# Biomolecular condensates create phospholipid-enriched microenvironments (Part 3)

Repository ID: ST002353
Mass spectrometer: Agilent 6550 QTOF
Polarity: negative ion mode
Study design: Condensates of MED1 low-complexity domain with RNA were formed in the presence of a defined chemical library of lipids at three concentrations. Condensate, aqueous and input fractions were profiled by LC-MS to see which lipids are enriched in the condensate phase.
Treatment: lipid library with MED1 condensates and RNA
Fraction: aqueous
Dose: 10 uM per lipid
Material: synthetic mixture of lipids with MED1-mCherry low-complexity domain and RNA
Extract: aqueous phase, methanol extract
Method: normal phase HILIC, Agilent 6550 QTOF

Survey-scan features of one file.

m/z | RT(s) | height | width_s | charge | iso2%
158.939 | 45 | 8.8e4 | 17 | - | -
292.945 | 45 | 8.6e4 | 16 | - | -
310.901 | 45 | 7.3e4 | 17 | - | -
170.082 | 45 | 6.0e4 | 15 | - | -
241.108 | 45 | 5.7e4 | 14 | - | -
100.934 | 46 | 6.3e4 | 16 | - | -
94.995 | 47 | 9.4e4 | 16 | - | -
138.985 | 47 | 4.8e4 | 16 | - | -
473.032 | 47 | 4.0e4 | 14 | - | -
292.087 | 48 | 4.1e6 | 15 | 1 | 2
145.039 | 48 | 1.7e6 | 15 | 1 | -
116.929 | 48 | 4.8e5 | 16 | - | -
273.072 | 48 | 8.5e4 | 15 | - | -
369.060 | 48 | 8.4e4 | 14 | - | -
117.929 | 48 | 6.4e4 | 15 | - | -
100.004 | 48 | 6.3e4 | 15 | - | -
605.146 | 48 | 5.7e4 | 17 | - | -
622.123 | 48 | 5.3e4 | 16 | - | -
391.008 | 49 | 8.7e5 | 10 | 1 | 8
194.906 | 49 | 2.7e5 | 10 | - | -
123.044 | 49 | 2.5e5 | 16 | - | -
145.540 | 49 | 1.7e5 | 16 | - | -
913.210 | 49 | 1.2e5 | 15 | 1 | -
351.049 | 49 | 1.1e5 | 13 | - | -
247.093 | 49 | 1.1e5 | 16 | - | -
389.015 | 49 | 5.6e4 | 5 | - | -
195.906 | 49 | 4.5e4 | 7 | - | -
187.072 | 49 | 4.1e4 | 14 | - | -
639.091 | 49 | 4.0e4 | 16 | - | -
321.210 | 52 | 4.5e4 | 4 | - | -
325.185 | 52 | 5.5e6 | 26 | 1 | 5
339.200 | 52 | 3.8e6 | 23 | 1 | 5
265.148 | 52 | 1.6e6 | 9 | 1 | 4
293.179 | 52 | 3.6e5 | 8 | 1 | -
417.210 | 52 | 2.9e5 | 19 | 1 | -
421.226 | 52 | 2.1e5 | 13 | 1 | -
98.949 | 52 | 1.6e5 | 9 | - | -
279.163 | 52 | 8.7e4 | 11 | - | -
353.212 | 52 | 8.5e4 | 19 | - | -
100.946 | 52 | 6.0e4 | 9 | - | -
323.187 | 52 | 5.5e4 | 14 | - | -
403.194 | 52 | 5.1e4 | 23 | - | -
307.194 | 52 | 4.5e4 | 6 | - | -
617.275 | 54 | 1.8e6 | 22 | 1 | 10
603.259 | 54 | 1.8e6 | 25 | 1 | 9
631.290 | 54 | 1.1e6 | 19 | 1 | 11
342.944 | 54 | 1.2e5 | 12 | - | -
95.952 | 54 | 4.5e4 | 12 | - | -
713.316 | 54 | 4.3e4 | 14 | - | -
298.946 | 54 | 2.4e7 | 18 | 1 | 9
435.958 | 54 | 1.7e6 | 16 | - | -
649.125 | 54 | 7.5e5 | 15 | 1 | 9
557.238 | 54 | 4.9e5 | 13 | 1 | 9
589.243 | 54 | 4.8e5 | 25 | 1 | 10
437.954 | 54 | 1.5e5 | 16 | - | -
709.300 | 54 | 1.0e5 | 28 | 1 | -
294.952 | 54 | 9.7e4 | 14 | - | -
585.269 | 54 | 8.6e4 | 13 | - | -
296.951 | 56 | 5.5e4 | 13 | - | -
728.047 | 56 | 4.7e4 | 11 | - | -
260.947 | 56 | 4.6e4 | 14 | - | -
260.965 | 56 | 4.0e4 | 15 | - | -
280.953 | 56 | 5.8e5 | 15 | 1 | 5
421.942 | 56 | 2.7e5 | 15 | - | -
615.919 | 56 | 1.7e5 | 9 | - | -
436.960 | 57 | 1.5e5 | 16 | - | -
451.952 | 57 | 1.2e5 | 16 | - | -
489.277 | 60 | 2.2e5 | 19 | 1 | -
418.973 | 60 | 4.7e4 | 16 | - | -
318.982 | 61 | 4.8e4 | 18 | - | -
368.977 | 61 | 4.0e4 | 16 | - | -
311.169 | 64 | 5.4e6 | 27 | 1 | 5
651.375 | 64 | 2.6e5 | 19 | 1 | 16
665.390 | 64 | 1.3e5 | 19 | 1 | -
323.169 | 64 | 5.3e4 | 17 | - | -
679.406 | 64 | 4.6e4 | 18 | - | -
297.154 | 65 | 1.5e6 | 26 | 1 | -
168.990 | 65 | 1.0e5 | 29 | - | -
637.359 | 67 | 2.8e5 | 18 | 1 | 16
623.343 | 67 | 1.9e5 | 18 | 1 | 18
473.282 | 68 | 1.6e5 | 18 | 1 | -
609.328 | 68 | 7.7e4 | 17 | 1 | -
379.215 | 71 | 4.0e4 | 7 | - | -
207.012 | 74 | 1.9e5 | 23 | 1 | -
982.990 | 74 | 7.3e4 | 29 | 1 | -
375.974 | 74 | 7.2e4 | 9 | - | -
499.102 | 74 | 5.9e4 | 32 | 1 | 15
392.024 | 74 | 4.4e4 | 46 | - | -
124.985 | 76 | 5.2e4 | 25 | - | -
635.409 | 77 | 6.2e4 | 8 | 1 | -
1195.528 | 78 | 1.2e5 | 7 | 1 | 34
1209.543 | 78 | 9.3e4 | 8 | 1 | 37
309.102 | 78 | 6.8e4 | 7 | 1 | -
681.266 | 78 | 5.1e4 | 7 | 1 | -
1223.559 | 78 | 5.0e4 | 8 | 1 | 37
970.133 | 78 | 4.7e4 | 7 | 1 | -
676.060 | 78 | 4.3e4 | 7 | - | -
662.045 | 78 | 4.3e4 | 8 | 1 | 64
628.083 | 78 | 4.2e4 | 6 | - | -
626.085 | 78 | 4.1e4 | 6 | - | -
